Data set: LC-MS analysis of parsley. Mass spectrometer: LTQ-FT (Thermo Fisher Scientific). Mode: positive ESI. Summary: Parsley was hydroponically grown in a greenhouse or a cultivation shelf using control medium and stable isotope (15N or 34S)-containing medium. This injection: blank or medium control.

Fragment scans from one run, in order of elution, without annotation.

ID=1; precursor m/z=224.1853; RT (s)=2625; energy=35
154.1147   2
172.1998   1
178.0403   5
182.8874   82
200.8674   3
207.0611   100
208.0007   7

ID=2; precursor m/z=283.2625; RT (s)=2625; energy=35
81.0757   4
92.8915   4
95.0289   15
106.9934   2
108.9732   14
121.0249   9
123.1534   5
133.1386   2
135.0115   14
137.1320   4
139.0117   2
149.1333   13
150.9784   4
163.1265   5
165.0118   4
167.0835   3
171.0801   2
177.0091   4
183.0835   4
191.1615   6
205.1513   2
209.1106   4
219.2713   3
223.1322   2
225.1558   4
227.0306   3
237.0557   3
239.0864   2
241.1338   4
241.8911   6
247.2270   42
248.8380   2
265.3000   100
266.2526   5
267.1213   4
268.2070   4

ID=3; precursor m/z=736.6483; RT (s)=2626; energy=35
309.0919   4
352.9929   3
393.0115   3
437.2574   5
455.1929   4
481.2343   6
495.9700   2
525.6276   11
543.5643   2
613.2620   5
646.7392   2
651.7028   8
667.2581   2
674.1178   3
678.7715   3
680.5610   2
718.6807   20
719.3502   100

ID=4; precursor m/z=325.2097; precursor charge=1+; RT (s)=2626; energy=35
212.1234   1
213.0427   2
267.0149   3
268.1439   41
269.1644   100
278.9442   4
280.1473   2
283.8219   1
307.1842   3

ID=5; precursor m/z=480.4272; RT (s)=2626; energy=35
187.1572   12
260.0741   9
267.2727   7
277.0909   21
283.3156   10
314.8514   30
351.2693   14
369.7807   13
373.3779   26
382.2626   14
386.7650   16
395.0138   35
399.0666   29
408.3358   13
410.0337   19
417.0027   14
425.3227   8
433.7800   11
435.0854   14
436.2302   44
438.7672   23
439.8287   9
444.5255   24
460.7850   11
462.1336   100

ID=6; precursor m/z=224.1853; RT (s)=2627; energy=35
178.0043   4
182.9418   73
193.1880   1
200.8687   4
207.0447   100
208.0886   9

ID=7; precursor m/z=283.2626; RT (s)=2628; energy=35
80.9198   6
92.8866   7
95.0444   21
97.0828   5
101.0466   2
109.0383   17
110.9365   2
120.9603   12
122.9976   7
125.0627   2
135.0221   18
136.9659   4
141.1010   3
143.0581   3
149.1354   17
151.0507   3
155.0540   5
163.0139   12
165.0904   10
167.1100   3
170.9767   3
177.0528   8
183.2080   4
191.1885   10
199.1958   3
205.2363   3
209.0931   2
213.0799   5
223.0739   3
225.1407   3
236.9794   8
239.2024   2
241.1647   6
241.9207   5
247.2640   37
265.1833   100

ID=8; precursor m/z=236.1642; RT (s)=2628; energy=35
151.1218   9
166.1116   100
180.1024   3
194.9642   1
218.1141   1
221.1877   4

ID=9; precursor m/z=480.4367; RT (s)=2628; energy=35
197.8406   16
241.0399   23
271.8214   28
326.7833   36
334.1454   40
336.7552   10
376.0579   16
379.8879   11
398.9421   33
417.2083   16
433.9561   31
436.3775   19
437.1373   10
438.8659   26
443.9821   50
454.2610   16
462.0343   57
463.2265   100
464.2645   18

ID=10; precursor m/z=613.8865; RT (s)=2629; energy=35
347.0729   23
357.1494   36
359.1109   31
397.1589   46
484.7389   20
495.1368   100
515.7384   38
551.7176   17
571.8076   17
572.9881   21
599.1089   60

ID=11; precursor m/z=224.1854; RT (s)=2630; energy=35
153.8664   1
165.0166   1
177.9313   4
182.9288   74
200.7736   3
207.0185   100
207.9910   9

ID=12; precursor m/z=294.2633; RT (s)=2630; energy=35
100.9412   3
121.1500   1
123.1319   1
173.1272   3
249.1385   100
253.0931   2
259.0597   1
270.7118   1
276.1255   11
276.9811   5

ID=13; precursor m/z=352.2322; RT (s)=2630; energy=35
112.9859   8
122.9760   12
125.1616   8
131.1468   4
137.1229   2
138.8689   2
165.1840   3
184.8946   2
196.9210   4
198.0690   5
206.2009   3
212.8677   5
246.0508   4
254.9245   10
270.9589   8
287.3396   6
288.7900   23
294.3496   2
310.3620   2
334.1308   100
334.9799   30
337.0270   2

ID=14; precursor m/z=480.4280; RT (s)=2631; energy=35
168.8868   14
209.9149   11
327.1302   35
360.1004   16
392.9547   80
420.2225   37
430.0639   45
435.3540   75
438.8997   15
442.1053   17
445.1874   30
451.0631   16
462.1242   100
463.3091   27
465.1872   14

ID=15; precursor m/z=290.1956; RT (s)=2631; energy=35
169.0522   12
171.0119   2
172.0921   1
176.0698   1
184.8250   4
215.9380   1
217.9055   1
226.9494   45
237.1144   2
244.8641   13
247.1260   2
248.8129   5
254.9654   8
259.0282   1
266.9691   2
270.0167   1
273.0496   100

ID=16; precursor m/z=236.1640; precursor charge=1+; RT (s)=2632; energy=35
151.0479   7
166.0797   100
179.0570   1
180.1956   2
218.1003   2
221.2155   4

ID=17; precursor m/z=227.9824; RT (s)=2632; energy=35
121.1613   2
149.1171   2
150.0082   1
165.0351   1
169.1595   3
170.0184   2
175.2180   1
182.0367   3
186.8942   100
191.2152   2
193.1419   2
198.1063   1
209.0641   7
210.1244   8
210.9485   1

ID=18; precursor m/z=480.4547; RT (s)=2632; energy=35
158.1285   10
226.9860   36
273.0453   7
330.7405   19
339.3934   45
351.1213   12
365.2726   25
396.8007   12
421.4439   25
424.9995   14
434.2816   36
435.3789   33
444.1514   18
461.9394   100
463.7077   26
465.3790   16

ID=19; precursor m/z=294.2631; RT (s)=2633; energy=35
93.0023   1
117.0291   1
222.2079   1
223.1889   1
230.8688   9
247.7350   2
249.0313   100
251.9500   1
253.0784   3
263.9371   1
276.0362   7
277.0342   3

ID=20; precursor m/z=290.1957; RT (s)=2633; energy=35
127.1490   2
168.9965   12
175.0571   1
177.1271   2
185.1289   3
187.0494   1
226.9328   42
237.0116   1
249.7992   1
254.3042   3
255.1574   1
261.1723   2
262.1895   2
273.1227   100

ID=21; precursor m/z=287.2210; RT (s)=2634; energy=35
98.8681   2
110.9046   10
125.0282   11
128.9798   3
161.0289   9
163.1302   10
174.9995   31
175.9572   1
183.0909   1
187.1990   4
199.1880   8
205.0598   1
209.1135   2
213.2197   3
223.0180   14
225.0610   20
226.1397   4
227.0169   4
228.1573   3
231.2446   8
241.0211   10
242.0653   9
244.1500   1
245.1548   4
245.9907   14
250.8955   3
258.8068   4
259.9510   3
267.1397   2
269.0682   100
270.1277   16
271.2401   1

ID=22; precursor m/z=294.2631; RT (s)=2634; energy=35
223.2490   1
235.1095   2
248.9761   100
253.1394   3
276.0392   8
277.0020   3
285.2474   1

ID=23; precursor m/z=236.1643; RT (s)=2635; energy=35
151.0754   8
165.9897   100
179.2139   1
180.1542   2
221.1171   3

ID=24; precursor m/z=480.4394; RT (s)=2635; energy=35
157.0678   39
168.0376   23
181.0844   13
259.1663   10
309.9111   22
333.1522   13
365.9871   60
378.8391   41
381.2094   27
405.6907   22
408.9642   27
419.9537   14
422.1099   14
434.9973   47
436.0500   12
438.2654   26
438.9197   50
440.1093   48
444.8957   22
462.1110   100
469.0315   24

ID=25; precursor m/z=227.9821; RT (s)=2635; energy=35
133.0211   1
139.1334   2
169.8685   4
171.1500   1
175.1475   1
181.9964   1
184.1266   1
186.8928   100
191.1265   3
192.1911   2
200.1972   2
209.1704   6
210.1756   7
211.0663   2

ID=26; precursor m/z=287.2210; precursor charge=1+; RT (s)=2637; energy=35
99.0223   2
110.9753   2
113.1251   1
120.9559   1
124.9639   2
132.9174   1
135.1780   2
140.9193   3
160.9016   2
171.1650   3
174.9912   23
177.1507   2
186.9996   8
188.9801   4
197.1130   2
199.1177   7
214.2462   2
215.2617   2
219.1785   3
223.0202   16
224.8834   20
226.0453   3
241.0924   20
242.0452   7
243.1559   2
245.1826   9
246.1134   20
246.9970   2
251.2827   7
252.1967   1
269.0244   100
269.9728   7
271.0899   3

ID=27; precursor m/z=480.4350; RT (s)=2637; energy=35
172.0816   24
178.8538   43
195.1518   21
208.8748   17
213.1543   19
288.0197   29
299.3701   40
307.9914   19
324.1501   32
334.3788   47
335.8903   36
370.1651   45
392.8576   35
397.0902   12
399.1559   92
426.9648   40
434.2086   22
435.2770   30
437.6504   84
439.1015   37
442.0717   30
442.9275   33
452.1671   32
458.4435   57
462.1944   100
462.8421   25

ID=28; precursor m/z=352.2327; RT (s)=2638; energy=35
112.9109   22
122.9846   13
124.9839   25
130.8307   9
141.1534   6
146.1606   3
152.8661   3
160.0634   6
160.9570   2
165.0590   3
179.8550   3
195.0755   2
196.7958   4
211.9771   4
237.9749   2
280.1243   4
288.0140   7
288.8517   45
293.1108   4
305.9704   15
307.1030   4
308.0908   9
309.1729   4
310.9023   8
316.1506   18
334.0823   100
335.1137   8

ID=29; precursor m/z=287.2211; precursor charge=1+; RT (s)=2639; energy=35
90.9915   4
104.9960   3
111.0304   6
125.0816   7
126.9021   3
138.8565   2
160.8739   14
163.0276   11
169.0763   2
174.9512   21
176.9045   3
184.9440   9
186.9209   6
191.1540   7
191.9510   2
193.1467   3
199.2542   2
209.1756   7
213.2185   6
216.1245   3
217.2242   3
223.0364   15
224.9798   30
227.2650   2
229.0896   12
231.2157   13
241.0276   15
242.1037   9
244.2415   12
245.2778   11
245.9810   2
255.0584   2
269.1015   100
270.1205   13
270.9540   3
272.8151   2

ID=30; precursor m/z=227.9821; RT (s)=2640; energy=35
113.0665   1
149.9556   1
168.1688   2
169.0915   4
169.9137   2
181.8995   2
182.8914   1
186.9462   100
191.0896   3
193.1535   1
195.8477   1
199.0381   2
199.9849   2
209.1069   5
210.2102   11
211.0649   3

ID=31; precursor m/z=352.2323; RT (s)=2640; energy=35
111.1325   5
112.0162   4
113.0962   10
123.1546   23
127.0229   5
131.0316   7
139.0078   10
153.1584   5
168.9642   10
195.0378   9
199.1371   5
206.2593   8
208.2341   8
245.1623   13
252.2600   10
254.2321   15
254.9066   8
256.0970   5
266.9446   7
274.1176   8
276.2377   5
278.3212   17
286.7191   6
288.7325   25
293.3503   14
305.9961   6
307.3625   26
309.1060   7
310.1487   5
311.0007   14
316.3660   11
329.8055   7
332.9444   6
334.2973   100
335.0927   7
337.0192   4

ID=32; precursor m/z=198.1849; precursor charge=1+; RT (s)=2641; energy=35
67.0112   14
68.9751   49
71.0272   13
72.0423   18
80.9867   50
82.9715   100
84.0631   5
84.8987   8
85.9670   22
90.9314   4
92.9454   42
95.0146   49
95.9783   7
96.9522   91
99.0460   4
99.9791   24
101.9885   3
107.0606   55
108.9871   18
109.9912   8
111.0155   31
114.0510   28
121.0658   57
123.0943   10
125.0725   20
128.0414   31
134.9935   17
138.0982   3
138.9938   8
142.0477   9
154.1872   3
156.1000   9
156.9857   6
162.9584   13
180.1433   21
181.1290   5

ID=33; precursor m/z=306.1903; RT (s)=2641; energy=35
88.0147   7
109.1056   8
114.8852   8
115.9665   10
117.0371   5
123.0709   14
125.0222   27
131.1321   4
146.9104   4
153.9832   9
164.9326   6
168.9412   10
170.0971   5
179.7896   5
182.9353   7
203.0535   6
221.1988   18
225.2167   16
228.1522   6
228.8402   8
230.1937   6
231.9615   11
242.7693   100
247.1547   11
257.2180   6
257.9603   6
260.2761   47
261.2688   28
264.1390   7
264.9839   29
271.3364   10
274.2492   4
276.0152   4
278.1224   6
288.0456   63
288.8351   67

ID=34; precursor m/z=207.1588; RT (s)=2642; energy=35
89.0115   17
100.8753   3
123.0094   1
133.0339   50
145.0214   39
147.0379   2
150.9789   100
160.9307   3
163.1057   1
164.9904   3
166.0160   3
171.0918   1
179.0525   1
189.1086   8
190.9297   1

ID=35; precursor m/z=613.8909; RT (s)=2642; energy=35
357.1786   100
396.7402   70
437.3344   66
459.3187   66
523.9433   85
577.2537   52
577.8840   51
595.7073   56

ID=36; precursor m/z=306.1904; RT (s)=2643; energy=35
96.8905   8
114.9819   11
124.9661   6
133.8748   1
138.1269   2
143.1183   2
145.1672   12
163.0107   5
165.1598   10
169.1519   10
176.0757   7
195.9405   3
204.1466   5
207.1268   2
214.8340   17
225.0869   17
232.1001   19
239.2132   3
243.2345   24
247.0757   7
258.2053   2
261.0462   2
262.1193   2
263.9875   7
264.9775   27
270.2534   7
271.2316   9
275.9372   5
288.1233   100
289.0833   97
297.1558   11
304.2687   4

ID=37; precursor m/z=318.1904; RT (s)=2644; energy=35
132.9513   7
141.0315   8
150.1631   4
155.0592   12
158.9217   12
171.1925   17
172.1722   8
177.0375   5
186.0769   6
199.1515   4
203.9561   3
210.9137   5
219.1979   4
223.1202   2
229.2523   6
233.0107   6
237.2102   19
240.9989   6
246.0620   6
255.0459   38
258.1047   21
259.0907   6
261.2759   4
261.9412   8
265.0822   4
269.0209   10
272.1308   19
273.1050   92
275.1963   3
277.0183   18
282.2805   10
282.9636   8
290.1339   2
294.7211   12
300.0969   100
301.2172   63

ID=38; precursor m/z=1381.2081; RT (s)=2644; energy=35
1356.4183   100

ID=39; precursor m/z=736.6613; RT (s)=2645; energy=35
405.0146   24
643.1024   10
673.9819   31
692.6408   100
718.3037   17
719.2997   33

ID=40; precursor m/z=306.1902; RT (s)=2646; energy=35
97.0160   3
112.9415   4
115.0301   15
120.9975   5
125.0482   4
126.0558   4
135.0181   4
136.9037   3
143.0561   14
155.0861   6
165.0289   8
166.0526   3
182.9207   9
183.9784   4
214.2380   11
215.2336   8
225.0748   6
232.2340   8
241.9934   4
243.0129   53
246.8044   9
249.1236   4
252.9930   4
255.1352   5
257.1338   13
260.1012   15
261.0948   12
263.8683   6
264.9422   26
271.0439   22
276.1837   6
282.9757   3
287.9443   70
288.9233   100
291.1743   3
297.7408   9
